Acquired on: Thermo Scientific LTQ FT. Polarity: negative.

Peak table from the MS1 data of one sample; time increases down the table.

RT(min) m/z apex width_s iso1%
4.96 462.902 4.2e3 7 -
4.96 408.935 4.2e3 7 -
4.99 226.966 8.9e3 15 -
4.99 400.931 7.2e3 11 -
4.99 402.928 5.3e3 11 -
4.99 508.905 4.9e3 9 -
4.99 530.072 4.0e3 11 -
4.99 294.954 3.7e3 9 -
4.99 506.908 3.3e3 9 -
4.99 636.049 3.0e3 8 -
4.99 510.902 2.3e3 9 -
4.99 638.046 2.2e3 9 -
5.03 348.921 3.6e3 12 -
5.03 943.316 3.4e3 16 -
5.03 350.918 2.1e3 12 -
5.07 288.947 6.6e3 17 -
5.07 865.303 3.5e3 13 -
5.07 727.385 2.8e3 12 -
5.07 354.937 2.7e3 9 -
5.07 697.214 2.7e3 12 -
5.07 833.362 2.4e3 9 -
5.07 1135.667 2.4e3 9 51
5.07 478.061 2.2e3 9 -
5.07 1099.685 2.1e3 14 -
5.11 803.757 1.9e4 9 67
5.11 394.109 1.4e4 18 17
5.11 585.345 1.2e4 24 40
5.11 264.968 1.1e4 24 -
5.11 286.950 1.0e4 17 -
5.11 416.091 7.6e3 19 -
5.11 266.965 7.0e3 26 -
5.11 275.056 6.9e3 9 -
5.11 568.074 5.7e3 14 -
5.11 307.152 4.7e3 9 -
5.11 440.930 4.4e3 14 -
5.11 570.070 4.4e3 9 -
5.11 462.911 3.3e3 9 -
5.11 207.060 3.3e3 12 -
5.11 438.933 3.3e3 12 -
5.11 442.927 2.4e3 12 -
5.11 661.405 1.8e3 15 -
5.15 699.338 4.0e3 9 -
5.19 374.032 1.5e4 6 -
5.19 758.237 3.1e3 9 -
5.24 222.050 1.5e4 9 -
5.27 238.024 1.8e4 8 -
5.27 724.923 1.7e4 6 -
5.29 557.896 1.6e4 9 -
5.29 611.898 9.4e3 9 -
5.32 348.844 1.8e4 6 -
5.32 573.870 1.7e4 9 -
5.32 584.807 1.2e4 8 -
5.32 489.908 1.1e4 8 -
5.32 554.958 7.3e3 15 -
5.35 432.858 2.0e4 13 -
5.35 602.779 1.9e4 10 -
5.35 348.896 1.8e4 15 -
5.35 264.934 1.0e4 15 -
5.37 638.918 1.3e4 9 -
5.37 711.833 1.1e4 10 -
5.40 1022.588 1.9e4 10 -
5.40 366.868 1.8e4 18 -
5.40 657.831 1.7e4 7 -
5.40 660.734 1.3e4 8 -
5.40 852.760 1.2e4 6 -
5.40 650.749 1.1e4 9 -
5.42 709.749 1.9e4 6 -
5.42 954.695 1.9e4 8 -
5.42 1106.548 1.7e4 8 -
5.42 920.653 1.6e4 7 -
5.42 1004.614 1.5e4 9 -
5.42 786.772 1.4e4 6 -
5.42 616.851 1.3e4 6 -
5.42 620.750 1.3e4 8 -
5.42 666.769 8.3e3 8 -
5.44 777.689 1.6e4 6 -
5.47 1040.560 1.8e4 8 -
5.47 552.762 1.7e4 10 -
5.47 282.906 1.4e4 4 -
5.47 624.792 1.2e4 10 -
5.68 145.062 1.6e4 6 -
5.80 1158.383 1.7e4 9 -
5.80 974.813 1.3e4 9 -
5.83 537.168 1.3e4 13 -
5.85 209.030 1.5e4 13 -
5.85 535.153 1.4e4 10 -
5.87 855.136 1.7e4 14 -
5.90 840.253 1.8e4 9 -
5.90 879.180 1.6e4 10 -
5.95 431.104 1.6e4 9 -
5.95 817.224 1.5e4 13 -
5.95 1007.261 1.3e4 12 -
5.95 373.099 1.1e4 10 -
5.97 277.024 1.3e4 16 -
6.00 593.029 2.0e4 7 -
6.00 575.018 1.8e4 12 -
6.00 479.058 1.6e4 7 -
6.02 531.029 1.6e4 6 -
6.02 375.010 1.5e4 10 -
6.02 487.131 1.5e4 8 -
6.02 693.081 1.5e4 6 -
6.04 741.150 1.4e4 7 -
6.04 561.079 9.8e3 8 -
6.09 499.155 1.7e4 14 -
6.11 182.046 1.6e4 7 -
6.14 330.061 1.8e4 6 -
6.14 392.062 1.8e4 7 -
6.16 375.074 1.9e4 8 -
6.16 537.144 1.6e4 6 -
6.16 255.014 1.3e4 8 -
6.19 699.197 1.6e4 6 -
6.19 203.042 1.6e4 8 -
6.19 193.013 1.5e4 8 -
6.19 611.075 4.8e3 6 -
6.21 191.020 1.5e4 9 -
6.21 290.074 7.1e3 8 -
6.24 295.067 1.3e4 9 -
6.24 371.083 1.3e4 19 -
6.26 259.023 1.3e4 18 -
6.29 281.088 6.5e3 8 -
6.29 479.057 3.1e3 6 -
6.32 309.023 1.6e4 15 -
6.32 373.099 7.2e3 8 -
6.34 323.029 1.8e4 7 -
6.34 552.134 1.4e4 7 -
6.34 546.089 1.2e4 6 -
6.34 261.073 1.2e4 7 -
6.34 359.057 1.0e4 7 -
6.34 264.968 9.3e3 19 -
6.34 583.164 8.9e3 6 -
6.34 251.041 7.2e3 17 -
6.37 471.136 1.9e4 6 -
6.37 499.131 1.9e4 6 -
6.37 454.121 1.6e4 7 -
6.37 666.108 1.4e4 6 -
6.37 537.124 1.3e4 7 -
6.37 217.035 1.0e4 7 -
6.37 513.145 6.0e3 6 -
6.39 684.142 1.9e4 7 -
6.39 541.053 1.9e4 9 -
6.39 861.194 1.6e4 6 -
6.39 670.193 1.4e4 9 -
6.39 985.292 1.3e4 6 -
6.39 403.110 1.3e4 10 -
6.39 543.050 1.1e4 7 -
6.39 405.044 1.1e4 7 -
6.39 445.120 1.0e4 7 -
6.41 411.078 1.9e4 9 -
6.41 569.135 1.2e4 9 -
6.41 243.062 7.0e3 7 -
6.41 293.049 6.7e3 12 -
6.44 875.329 9.9e3 14 -
6.44 1145.690 8.1e3 15 61
6.44 348.103 6.7e3 14 -
6.47 371.083 1.2e4 5 -
6.47 659.396 9.9e3 14 -
6.56 757.203 1.4e4 11 -
6.60 383.056 8.6e3 8 -
6.63 620.131 1.4e4 11 -
6.66 997.083 1.9e4 8 -
6.66 725.162 1.4e4 10 -
6.66 821.018 1.2e4 10 -
6.69 569.172 2.0e4 10 -
6.69 636.988 1.5e4 10 -
6.69 635.988 1.4e4 12 -
6.69 174.041 6.4e3 22 -
6.71 520.094 1.7e4 14 -
6.71 695.035 1.5e4 13 -
6.71 444.968 1.3e4 10 -
6.71 220.959 1.0e4 18 -
6.71 503.005 1.0e4 17 -
6.71 865.075 7.2e3 12 -
6.71 939.173 6.9e3 10 -
6.71 486.146 5.4e3 9 -
6.74 849.021 1.6e4 18 -
6.74 763.119 1.3e4 18 -
6.74 572.183 1.1e4 17 -
6.74 880.969 8.1e3 12 -
6.74 614.016 6.6e3 14 -
6.74 585.344 6.2e3 48 -
6.74 672.970 5.1e3 22 -
6.74 480.941 3.4e3 27 -
6.77 864.996 1.9e4 18 33
6.77 747.146 1.7e4 15 -
6.77 435.958 1.1e4 18 -
6.77 518.979 9.3e3 20 -
6.77 806.420 6.8e3 20 -
6.80 555.014 1.4e4 24 -
6.80 288.987 6.3e3 27 -
6.80 656.995 5.8e3 20 -
6.80 133.014 4.4e3 22 -
6.80 784.998 3.8e3 22 -
6.80 513.110 3.0e3 13 -
6.80 348.005 2.5e3 18 -
6.83 442.985 1.8e4 27 -
6.83 555.026 1.5e4 18 -
6.83 308.099 1.5e4 22 -
6.83 637.011 4.9e3 10 -
6.83 769.024 3.9e3 15 -
6.86 592.981 1.3e4 25 -
